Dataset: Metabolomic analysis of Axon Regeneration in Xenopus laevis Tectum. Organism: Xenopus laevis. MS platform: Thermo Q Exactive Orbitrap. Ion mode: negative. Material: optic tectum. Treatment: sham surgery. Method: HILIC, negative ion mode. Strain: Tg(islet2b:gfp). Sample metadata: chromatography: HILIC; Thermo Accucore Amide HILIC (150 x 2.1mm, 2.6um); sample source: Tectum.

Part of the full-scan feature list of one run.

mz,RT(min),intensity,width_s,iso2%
81.9770,13.24,1.2e3,7,-
87.7266,13.26,1.6e3,40,-
434.5797,13.32,1.6e3,36,-
87.7275,13.32,1.1e3,20,-
255.8223,13.34,3.4e4,4,-
84.9500,13.34,2.9e4,3,-
218.0933,13.34,2.8e4,4,-
193.8152,13.34,2.8e4,4,-
134.8639,13.34,2.5e4,4,-
219.8552,13.34,2.4e4,4,-
221.8523,13.34,2.2e4,4,-
205.8394,13.34,2.1e4,4,-
207.8365,13.34,1.8e4,4,-
128.9586,13.34,1.6e4,3,-
92.0058,13.34,1.5e4,4,-
258.0468,13.34,1.4e4,4,-
180.9725,13.34,1.3e4,3,-
209.0678,13.34,1.3e4,4,-
259.8165,13.34,1.2e4,4,-
441.6819,13.34,1.1e4,4,-
164.8354,13.34,1.1e4,4,-
439.6847,13.34,1.1e4,5,-
92.9268,13.34,9.3e3,4,-
119.0339,13.34,8.8e3,4,-
248.9606,13.34,8.1e3,4,-
102.9557,13.34,7.6e3,4,-
162.8417,13.34,7.4e3,4,-
161.8415,13.34,7.2e3,4,-
94.9239,13.34,7.0e3,5,-
127.0003,13.34,6.9e3,4,-
209.8335,13.34,6.4e3,5,-
159.8444,13.34,5.9e3,4,-
164.8388,13.34,5.9e3,4,-
93.0067,13.34,5.6e3,4,-
443.6788,13.34,5.6e3,5,-
140.9119,13.34,5.4e3,10,-
167.9310,13.34,5.2e3,5,-
421.2273,13.34,5.1e3,4,-
214.1347,13.34,4.9e3,4,-
182.0220,13.34,4.7e3,4,-
116.0029,13.34,4.6e3,4,-
129.9748,13.34,4.6e3,9,-
119.9459,13.34,4.3e3,4,-
200.1189,13.34,4.2e3,6,-
94.9894,13.34,3.8e3,5,-
146.9651,13.34,2.9e3,5,-
445.6757,13.34,2.8e3,4,-
179.8413,13.34,2.2e3,6,-
169.8329,13.34,2.0e3,13,-
72.9419,13.34,2.0e3,4,-
197.0380,13.34,2.0e3,7,-
789.5437,13.34,1.7e3,15,-
330.9641,13.34,1.6e3,4,-
344.9795,13.34,1.5e3,17,-
238.9318,13.34,1.2e3,7,-
134.8937,13.36,9.6e3,4,-
167.8360,13.36,2.8e3,12,-
383.1576,13.36,2.5e3,4,-
231.0710,13.36,2.1e3,8,-
278.0733,13.36,2.1e3,6,-
87.7314,13.45,1.4e3,19,-
92.0059,13.46,2.2e4,4,-
92.9268,13.46,1.4e4,7,-
94.9239,13.46,1.3e4,4,-
128.9586,13.46,1.2e4,4,-
102.9557,13.46,1.1e4,7,-
164.8362,13.46,9.0e3,6,-
87.7306,13.46,1.4e3,20,-
635.8464,13.46,1.2e3,7,-
205.8394,13.48,2.5e4,6,-
221.8523,13.48,2.5e4,6,-
207.8365,13.48,2.4e4,6,-
219.8552,13.48,2.3e4,6,-
198.8081,13.48,2.0e4,6,-
259.8166,13.48,1.5e4,6,-
196.8110,13.48,1.5e4,6,-
441.6818,13.48,1.4e4,6,-
180.9725,13.48,1.3e4,7,-
164.8354,13.48,1.3e4,6,-
439.6847,13.48,1.3e4,6,-
161.8415,13.48,1.1e4,5,-
200.8051,13.48,9.2e3,6,-
443.6789,13.48,8.8e3,5,-
159.8444,13.48,8.3e3,6,-
209.8335,13.48,8.0e3,6,-
437.6878,13.48,6.6e3,5,-
203.7987,13.48,6.6e3,6,-
190.8940,13.48,6.6e3,7,-
200.1189,13.48,4.7e3,5,-
158.8460,13.48,4.4e3,5,-
471.7100,13.48,4.1e3,18,-
469.7131,13.48,4.0e3,10,-
330.9641,13.48,3.5e3,23,-
189.9311,13.48,1.6e3,9,-
87.7277,13.48,1.6e3,29,-
91.0005,13.52,3.6e3,9,-
178.9767,13.52,2.2e3,14,-
166.8333,13.52,1.9e3,19,-
384.9359,13.52,1.1e3,7,-
134.8649,13.59,2.4e4,5,-
128.9587,13.59,2.3e4,6,-
164.8357,13.59,1.3e4,4,-
286.0813,13.59,1.1e4,18,-
142.9090,13.59,8.9e3,4,-
262.9765,13.59,5.1e3,12,-
179.8414,13.59,5.0e3,5,-
136.8907,13.59,4.6e3,15,-
316.9482,13.59,4.1e3,9,-
411.6533,13.59,3.9e3,10,-
96.9864,13.59,3.3e3,9,-
174.9555,13.59,2.8e3,13,-
215.0326,13.59,2.2e3,8,-
114.9888,13.59,1.7e3,9,-
219.8452,13.59,1.7e3,8,-
90.9936,13.59,1.6e3,8,-
208.9344,13.59,1.6e3,16,-
87.7291,13.59,1.6e3,49,-
171.8704,13.59,1.3e3,14,-
169.8733,13.60,2.1e3,17,-
80.9732,13.64,5.0e3,5,-
256.9196,13.64,2.5e3,16,-
75.0075,13.64,1.8e3,13,-
87.7221,13.64,1.3e3,15,-
258.9166,13.64,1.1e3,8,-
92.9268,13.67,3.0e4,8,-
381.1606,13.67,2.9e4,4,-
134.8937,13.67,2.7e4,5,-
119.0340,13.67,2.0e4,5,-
441.6818,13.67,1.8e4,4,-
94.9239,13.67,1.7e4,8,-
94.9894,13.67,1.7e4,8,-
107.9928,13.67,1.7e4,5,-
148.0066,13.67,1.6e4,4,-
116.0029,13.67,1.6e4,9,-
439.6848,13.67,1.6e4,7,-
190.8941,13.67,1.5e4,9,-
167.9311,13.67,1.4e4,8,-
119.9460,13.67,1.3e4,4,-
186.1032,13.67,1.2e4,4,-
443.6788,13.67,1.1e4,4,-
118.0000,13.67,9.1e3,14,-
177.8442,13.67,9.0e3,5,-
280.0704,13.67,9.0e3,8,-
118.9298,13.67,8.5e3,9,-
383.1577,13.67,7.9e3,14,-
236.0960,13.67,7.8e3,7,-
197.0381,13.67,7.2e3,13,-
70.9448,13.67,7.1e3,9,-
173.0845,13.67,6.8e3,13,-
250.1119,13.67,6.6e3,9,-
169.9281,13.67,6.5e3,4,-
162.9022,13.67,6.2e3,14,-
167.8361,13.67,6.2e3,4,-
256.9944,13.67,6.1e3,13,-
278.0734,13.67,6.1e3,8,-
108.9009,13.67,6.0e3,5,-
137.0083,13.67,6.0e3,8,-
222.0802,13.67,5.8e3,8,-
184.0191,13.67,5.6e3,16,-
153.8678,13.67,5.5e3,5,-
110.8980,13.67,5.4e3,10,-
199.0352,13.67,5.4e3,9,-
144.0344,13.67,5.4e3,10,-
282.0674,13.67,5.3e3,6,-
72.9419,13.67,5.3e3,9,-
115.9196,13.67,5.2e3,9,-
211.9732,13.67,5.1e3,5,-
121.9430,13.67,4.7e3,16,-
130.9558,13.67,4.6e3,14,-
230.0073,13.67,4.3e3,5,-
146.0315,13.67,3.8e3,15,-
231.0710,13.67,3.8e3,9,-
192.8913,13.67,3.6e3,5,-
135.8939,13.67,3.3e3,6,-
258.9915,13.67,3.3e3,13,-
115.0026,13.67,3.2e3,17,-
181.8369,13.67,3.0e3,9,-
298.0968,13.67,2.9e3,7,-
339.2004,13.67,2.8e3,24,-
203.8441,13.67,2.8e3,20,-
211.8307,13.67,2.4e3,8,-
192.0195,13.67,2.3e3,13,-
87.7282,13.67,2.2e3,5,-
225.8464,13.67,1.7e3,13,-
259.8166,13.69,2.5e4,4,-
140.9119,13.69,1.8e4,7,-
182.0221,13.69,1.7e4,8,-
162.8417,13.69,1.7e4,3,-
209.8335,13.69,1.4e4,3,-
159.8444,13.69,1.4e4,4,-
144.9226,13.69,1.3e4,4,-
164.8354,13.69,1.3e4,6,-
161.8415,13.69,1.3e4,5,-
214.1348,13.69,1.3e4,7,-
135.9701,13.69,1.3e4,7,-
166.9149,13.69,1.3e4,8,-
203.7988,13.69,1.2e4,4,-
200.1190,13.69,1.2e4,4,-
123.9011,13.69,1.1e4,3,-
437.6878,13.69,7.0e3,7,-
125.8993,13.69,5.9e3,8,-
228.9941,13.69,5.8e3,12,-
166.8343,13.69,5.8e3,4,-
258.8194,13.69,5.3e3,8,-
163.9880,13.69,5.0e3,13,-
163.8385,13.69,4.9e3,8,-
256.8222,13.69,4.6e3,16,-
467.7160,13.69,4.5e3,6,-
231.9316,13.69,4.5e3,5,-
166.8359,13.69,4.1e3,8,-
182.9881,13.69,3.8e3,8,-
156.8860,13.69,3.2e3,9,-
232.1092,13.69,2.7e3,22,-
168.8315,13.69,2.7e3,7,-
270.0655,13.69,2.6e3,8,-
171.8313,13.69,2.5e3,12,-
238.0930,13.69,2.3e3,16,-
87.7243,13.69,2.2e3,17,-
105.9592,13.69,2.1e3,16,-
239.7605,13.69,1.3e3,4,-
136.8622,13.74,3.3e4,4,-
188.8971,13.74,2.4e4,14,-
119.0339,13.74,2.3e4,4,-
223.8494,13.74,2.0e4,10,-
127.0003,13.74,1.9e4,4,-
82.9707,13.74,1.8e4,6,-
248.9606,13.74,1.8e4,4,-
421.2273,13.74,1.6e4,4,-
116.9275,13.74,1.6e4,5,-
129.9748,13.74,1.2e4,5,-
136.8610,13.74,1.1e4,4,-
170.9436,13.74,9.2e3,5,-
146.9651,13.74,8.7e3,5,-
194.9883,13.74,7.8e3,8,-
196.9466,13.74,7.5e3,18,-
197.8133,13.74,7.3e3,5,-
155.8734,13.74,7.2e3,10,-
168.9120,13.74,7.2e3,4,-
262.9764,13.74,7.0e3,8,-
316.9483,13.74,6.9e3,8,-
150.8858,13.74,6.6e3,8,-
113.9879,13.74,6.5e3,9,-
169.8329,13.74,6.1e3,8,-
206.0126,13.74,5.8e3,12,-
138.8593,13.74,5.7e3,10,-
238.9317,13.74,5.6e3,10,-
240.0049,13.74,5.3e3,8,-
265.1483,13.74,2.6e3,39,-
789.5463,13.74,1.8e3,5,-
128.9586,13.83,1.8e4,4,-
136.8619,13.83,1.2e4,5,-
257.0531,13.83,5.2e3,4,-
137.0083,13.87,5.0e3,8,-
198.8080,13.88,2.6e4,6,-
188.8970,13.88,2.5e4,4,-
92.9268,13.88,2.0e4,7,-
381.1606,13.88,1.8e4,6,-
259.8165,13.88,1.5e4,6,-
116.0029,13.88,1.4e4,7,-
166.9148,13.88,1.2e4,4,-
127.0003,13.88,1.2e4,7,-
94.9239,13.88,1.1e4,7,-
182.0220,13.88,1.1e4,4,-
159.8444,13.88,1.1e4,6,-
123.9010,13.88,1.0e4,4,-
164.8388,13.88,9.9e3,6,-
116.9275,13.88,9.7e3,6,-
117.9999,13.88,9.2e3,6,-
164.8353,13.88,7.8e3,7,-
167.8360,13.88,7.4e3,4,-
118.9297,13.88,7.4e3,4,-
129.9748,13.88,7.0e3,4,-
195.8053,13.88,4.3e3,13,-
152.8829,13.88,3.9e3,5,-
106.0216,13.88,3.6e3,13,-
150.9407,13.88,3.3e3,9,-
192.0195,13.88,2.2e3,14,-
196.0378,13.88,2.2e3,13,-
119.9970,13.88,2.0e3,6,-
96.9210,13.88,1.9e3,14,-
260.1406,13.88,1.9e3,15,-
194.1030,13.88,1.4e3,9,-
243.7553,13.88,1.3e3,14,-
789.5289,13.90,2.3e3,14,-
162.8382,13.94,1.5e4,4,-
94.9894,13.94,1.2e4,4,-
107.9927,13.94,1.2e4,10,-
413.6506,13.94,2.5e3,7,-
134.8937,13.97,3.4e4,4,-
207.8365,13.97,3.3e4,4,-
136.8622,13.97,3.0e4,4,-
180.9725,13.97,2.3e4,8,-
259.8166,13.97,1.8e4,4,-
381.1606,13.97,1.7e4,10,-
421.2273,13.97,1.7e4,9,-
148.0065,13.97,1.6e4,9,-
127.0003,13.97,1.4e4,4,-
223.8493,13.97,1.2e4,9,-
164.8388,13.97,1.2e4,4,-
136.8908,13.97,1.2e4,4,-
161.8415,13.97,1.2e4,9,-
209.8336,13.97,1.2e4,5,-
135.9701,13.97,1.2e4,4,-
186.1032,13.97,1.1e4,9,-
123.9011,13.97,1.1e4,9,-
136.8611,13.97,1.1e4,4,-
182.0220,13.97,1.1e4,10,-
214.1348,13.97,9.9e3,9,-
257.0531,13.97,9.2e3,9,-
439.6847,13.97,8.7e3,9,-
211.0649,13.97,8.3e3,5,-
177.8442,13.97,7.1e3,14,-
194.9883,13.97,6.3e3,7,-
325.1848,13.97,5.3e3,13,-
179.8414,13.97,5.0e3,8,-
138.8592,13.97,4.7e3,8,-
253.8270,13.97,4.1e3,17,-
469.7129,13.97,3.4e3,10,-
241.7579,13.97,2.4e3,17,-
161.8492,13.97,2.4e3,6,-
201.0322,13.97,1.7e3,10,-
105.9593,13.97,1.5e3,10,-
162.8353,13.97,1.2e3,41,-
119.0340,13.99,1.8e4,9,-
146.9651,13.99,6.5e3,9,-
87.7264,13.99,1.5e3,28,-
248.3143,13.99,1.2e3,6,-
248.9607,14.02,1.4e4,9,-
144.9226,14.02,1.3e4,9,-
200.1189,14.02,8.7e3,9,-
164.8353,14.02,6.2e3,4,-
170.9436,14.02,5.6e3,8,-
262.9764,14.02,3.9e3,10,-
166.8358,14.02,3.2e3,8,-
145.9489,14.02,2.9e3,17,-
384.9359,14.02,2.8e3,10,-
172.9406,14.02,2.7e3,24,-
164.8992,14.02,2.6e3,20,-
298.9434,14.02,2.1e3,23,-
270.0655,14.02,1.9e3,24,-
411.6534,14.02,1.9e3,19,-
277.1309,14.02,1.7e3,17,-
174.9555,14.02,1.6e3,8,-
142.8958,14.02,1.5e3,12,-
127.8963,14.02,1.3e3,9,-
256.9197,14.04,1.7e3,8,-
132.8669,14.06,3.1e4,3,-
94.9894,14.06,1.2e4,4,-
94.9239,14.06,1.0e4,5,-
136.8912,14.08,6.7e3,10,-
232.0043,14.08,1.8e3,12,-
162.8386,14.13,3.2e4,5,-
136.8621,14.13,2.8e4,4,-
221.8522,14.13,2.7e4,3,-
205.8393,14.13,2.6e4,3,-
259.8165,14.13,2.3e4,3,-
219.8552,14.13,2.3e4,3,-
381.1606,14.13,2.3e4,3,-
180.9724,14.13,2.1e4,3,-
128.9585,14.13,2.0e4,3,-
148.0065,14.13,1.9e4,4,-
136.8908,14.13,1.7e4,4,-
116.9275,14.13,1.7e4,5,-
190.8941,14.13,1.6e4,6,-
421.2272,14.13,1.5e4,3,-
162.8417,14.13,1.5e4,3,-
164.8388,14.13,1.5e4,3,-
159.8444,14.13,1.4e4,3,-
123.9011,14.13,1.4e4,3,-
161.8415,14.13,1.3e4,4,-
127.0003,14.13,1.3e4,3,-
214.1347,14.13,1.3e4,4,-
166.9149,14.13,1.2e4,3,-
119.9459,14.13,1.2e4,9,-
167.9310,14.13,1.1e4,10,-
142.9089,14.13,1.1e4,4,-
203.7987,14.13,1.1e4,4,-
200.1190,14.13,1.1e4,3,-
116.0029,14.13,1.0e4,9,-
135.9700,14.13,1.0e4,3,-
209.8335,14.13,9.1e3,3,-
117.9999,14.13,8.2e3,3,-
136.8610,14.13,8.1e3,4,-
164.8354,14.13,8.1e3,4,-
280.0704,14.13,7.9e3,13,-
167.8360,14.13,7.9e3,10,-
168.9119,14.13,7.9e3,5,-
129.9748,14.13,7.8e3,3,-
146.9651,14.13,7.4e3,4,-
197.0381,14.13,6.8e3,6,-
118.9297,14.13,6.6e3,14,-
236.0960,14.13,6.5e3,13,-
199.0351,14.13,6.5e3,6,-
115.9196,14.13,6.2e3,14,-
125.8993,14.13,6.0e3,5,-
108.9009,14.13,5.8e3,14,-
441.6816,14.13,5.8e3,4,-
250.1118,14.13,5.8e3,4,-
278.0734,14.13,5.7e3,25,-
110.8979,14.13,5.6e3,13,-
